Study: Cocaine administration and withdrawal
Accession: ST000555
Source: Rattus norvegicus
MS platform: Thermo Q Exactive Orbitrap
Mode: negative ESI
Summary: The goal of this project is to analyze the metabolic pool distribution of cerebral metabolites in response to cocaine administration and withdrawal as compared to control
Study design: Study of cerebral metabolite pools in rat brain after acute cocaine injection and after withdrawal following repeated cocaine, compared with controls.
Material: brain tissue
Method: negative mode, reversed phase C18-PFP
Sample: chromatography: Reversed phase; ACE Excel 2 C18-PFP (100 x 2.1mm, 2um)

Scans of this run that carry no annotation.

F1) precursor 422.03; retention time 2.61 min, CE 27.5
334.09 6
341.18 3
378.01 35
379.16 2
404.43 6
405.06 100
406.12 4

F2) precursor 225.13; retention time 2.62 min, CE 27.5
80.94 15
82.99 100
84.07 2
124.99 6
143.04 22
181.11 4
192.16 5
207.01 53
208.06 4
209.03 5

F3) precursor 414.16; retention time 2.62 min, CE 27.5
190.02 17
293.14 3
294.18 5
334.17 4
341.11 48
353.05 31
355.17 6
396.35 28
397.06 100
398.20 5

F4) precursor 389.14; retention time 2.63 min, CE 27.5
195.03 4
233.11 4
245.06 7
248.06 6
263.07 36
264.15 4
289.12 16
307.10 100
308.14 15
309.17 5

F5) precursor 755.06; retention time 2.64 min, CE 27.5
711.14 20
717.87 7
718.60 7
723.76 3
724.57 3
733.15 100
734.01 10
740.10 25
741.02 3

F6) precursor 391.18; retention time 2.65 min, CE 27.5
246.26 9
249.15 8
263.08 16
264.14 25
271.10 10
290.09 20
307.07 34
308.11 100
309.10 12
310.08 8

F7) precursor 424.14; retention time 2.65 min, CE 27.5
379.04 13
380.15 2
405.26 3
406.13 34
407.10 100
408.12 2

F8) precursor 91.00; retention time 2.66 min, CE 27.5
59.00 3
70.99 8
88.94 4
90.95 100

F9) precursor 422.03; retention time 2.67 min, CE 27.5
334.19 6
378.02 34
405.08 100

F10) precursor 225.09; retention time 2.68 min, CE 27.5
81.05 17
82.92 100
125.00 10
126.00 2
143.07 29
163.09 2
181.16 6
192.04 6
207.12 61
208.12 4

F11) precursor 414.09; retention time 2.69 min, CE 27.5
190.05 9
282.05 5
338.23 33
341.14 21
342.19 4
353.20 13
355.04 100
395.10 6
396.34 29
397.22 45

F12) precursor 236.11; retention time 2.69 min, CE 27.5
87.95 100
146.99 59
148.18 6
164.05 35
165.01 7
191.99 29
217.08 4
218.03 12
220.12 14
221.18 5

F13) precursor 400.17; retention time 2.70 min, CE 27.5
190.01 13
192.03 49
207.03 22
381.99 15
383.07 100

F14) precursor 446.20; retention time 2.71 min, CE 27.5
334.13 7
364.17 15
366.14 100
367.14 18
429.04 4

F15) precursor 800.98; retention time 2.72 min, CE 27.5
383.23 12
400.23 100

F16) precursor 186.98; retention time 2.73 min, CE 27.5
79.94 33
80.99 30
81.86 1
106.97 45
108.08 3
125.16 2
143.13 4
169.04 3
186.98 100

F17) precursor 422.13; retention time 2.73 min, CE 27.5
287.09 5
334.18 2
378.08 14
405.09 100
406.20 10

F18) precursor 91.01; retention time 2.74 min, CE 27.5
59.04 5
70.99 8
88.92 4
91.03 100

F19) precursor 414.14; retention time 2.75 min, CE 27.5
282.20 3
338.08 38
339.15 3
341.09 3
355.04 100
356.13 6
396.14 8
397.12 13

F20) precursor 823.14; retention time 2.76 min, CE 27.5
383.19 9
400.16 67
405.06 29
422.21 96
778.52 2
789.35 29
806.21 100

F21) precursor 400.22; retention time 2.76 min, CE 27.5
146.09 2
190.06 21
192.06 100
207.06 42
383.11 78

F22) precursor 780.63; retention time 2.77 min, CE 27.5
482.26 80
483.31 27
665.66 11
674.47 40
756.72 23
762.60 47
763.37 10
765.59 81
766.43 24
771.45 100

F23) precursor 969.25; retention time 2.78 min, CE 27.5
526.22 21
586.27 41
587.34 13
661.36 14
679.42 20
826.22 28
827.07 9
952.14 17
954.16 100
954.93 43

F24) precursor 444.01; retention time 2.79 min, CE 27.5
192.13 8
231.01 9
287.14 4
304.06 64
309.07 6
385.19 4
399.45 5
400.20 13
426.14 100
427.02 50

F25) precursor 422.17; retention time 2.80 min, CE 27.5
334.07 3
378.11 13
379.10 2
405.03 100
406.11 14

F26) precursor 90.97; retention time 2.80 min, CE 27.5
59.02 4
71.00 10
88.92 3
91.00 100

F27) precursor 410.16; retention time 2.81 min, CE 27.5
127.98 23
219.24 12
263.23 35
264.20 7
281.19 61
282.26 6
348.20 4
366.14 9
392.24 100
393.30 13

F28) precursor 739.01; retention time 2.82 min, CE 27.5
637.04 6
646.03 11
699.20 23
708.08 100
708.86 23
710.33 9
717.15 10
721.07 100
721.94 18
729.93 45

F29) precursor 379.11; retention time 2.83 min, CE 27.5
217.04 100
218.13 3
334.03 4
335.13 4
361.11 3

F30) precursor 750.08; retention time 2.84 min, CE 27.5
635.18 12
657.00 12
710.21 16
719.11 100
727.97 75
728.98 23
731.08 11
731.87 11
732.52 10
741.13 38

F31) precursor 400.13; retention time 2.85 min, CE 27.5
190.09 20
192.01 67
207.09 36
300.25 11
356.19 5
381.10 3
382.28 16
383.05 100
384.20 5

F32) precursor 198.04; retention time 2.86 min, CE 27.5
71.88 2
165.05 2
180.92 100
182.03 6

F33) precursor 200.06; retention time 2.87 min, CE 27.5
182.00 19
183.07 100

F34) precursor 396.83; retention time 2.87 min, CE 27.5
181.09 3
198.02 100

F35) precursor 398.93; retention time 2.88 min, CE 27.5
198.00 100
198.96 69
199.99 25

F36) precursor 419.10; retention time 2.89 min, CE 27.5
180.97 15
197.99 100
199.04 7
285.12 5
376.22 6
377.22 5
401.14 13
402.13 2

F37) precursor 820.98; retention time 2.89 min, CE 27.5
421.05 20
422.12 4
423.10 10
619.98 100
621.14 34
622.03 63

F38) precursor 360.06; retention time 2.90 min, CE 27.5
198.12 23
270.05 100
300.02 5
312.05 50
342.03 4

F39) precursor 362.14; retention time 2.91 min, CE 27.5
198.00 5
198.98 7
200.06 29
270.10 18
271.12 58
272.09 100
302.11 6
312.12 5
313.07 30
314.15 64

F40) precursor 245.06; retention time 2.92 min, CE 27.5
201.04 100

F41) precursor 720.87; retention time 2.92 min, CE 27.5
270.04 21
294.03 2
312.10 10
359.97 100

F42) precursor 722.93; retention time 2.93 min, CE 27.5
269.96 21
270.97 5
294.05 2
312.10 10
313.08 3
360.03 100
361.05 26

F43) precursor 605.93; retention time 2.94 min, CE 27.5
198.01 14
270.06 17
312.00 6
360.03 100
575.00 3

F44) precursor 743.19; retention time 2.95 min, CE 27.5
270.09 9
292.09 6
360.01 9
419.18 4
491.16 10
563.10 14
581.14 63
582.11 8
653.08 100
654.15 10

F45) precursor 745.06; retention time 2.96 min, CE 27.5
269.91 6
384.22 10
493.16 7
565.10 13
581.29 6
582.23 24
583.10 48
653.58 16
654.37 50
655.18 100

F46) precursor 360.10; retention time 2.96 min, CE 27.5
198.02 23
240.12 2
270.02 100
282.10 2
300.00 5
312.02 39
324.07 7
341.95 8

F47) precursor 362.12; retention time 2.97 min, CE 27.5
199.02 7
200.00 24
270.05 18
271.00 49
272.05 100
302.05 7
313.13 24
314.11 45
326.09 7
344.08 8

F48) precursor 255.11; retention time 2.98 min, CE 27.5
211.24 4
212.06 26
213.07 4
240.05 100
241.06 13
255.09 10

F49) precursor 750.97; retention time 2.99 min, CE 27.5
255.08 36
375.13 100

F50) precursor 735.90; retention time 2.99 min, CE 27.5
270.04 22
294.16 3
312.09 9
359.95 100
624.31 5
625.27 4

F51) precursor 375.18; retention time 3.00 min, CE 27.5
241.00 5
255.03 100
256.07 2

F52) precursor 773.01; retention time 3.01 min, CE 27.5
397.06 23
457.21 4
533.24 16
535.14 5
542.36 4
543.41 8
622.43 4
653.18 100
753.40 10
754.59 4

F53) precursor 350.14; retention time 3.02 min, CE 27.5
306.08 100
307.11 5
332.14 4

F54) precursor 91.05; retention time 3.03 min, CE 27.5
59.04 9
70.92 9
88.92 6
91.06 100

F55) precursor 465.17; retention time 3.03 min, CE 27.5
148.00 4
190.07 14
191.00 3
192.04 9
271.06 13
272.00 100
273.03 11
378.02 3
383.99 3
446.11 3

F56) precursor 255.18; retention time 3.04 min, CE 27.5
136.03 7
169.16 5
211.06 8
212.12 100
213.09 11
236.85 50
237.46 8
240.18 94
240.99 21
255.26 21

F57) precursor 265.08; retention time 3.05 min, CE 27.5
151.96 3
193.99 100
195.03 11
205.97 12
222.95 5
237.08 3

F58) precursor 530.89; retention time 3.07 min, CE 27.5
265.04 100

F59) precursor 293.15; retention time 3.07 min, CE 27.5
249.06 100
250.08 13

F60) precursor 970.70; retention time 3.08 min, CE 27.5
736.92 13
737.55 13
745.94 6
777.03 10
785.88 15
786.51 15
787.23 8
952.22 100
953.17 50
961.00 12
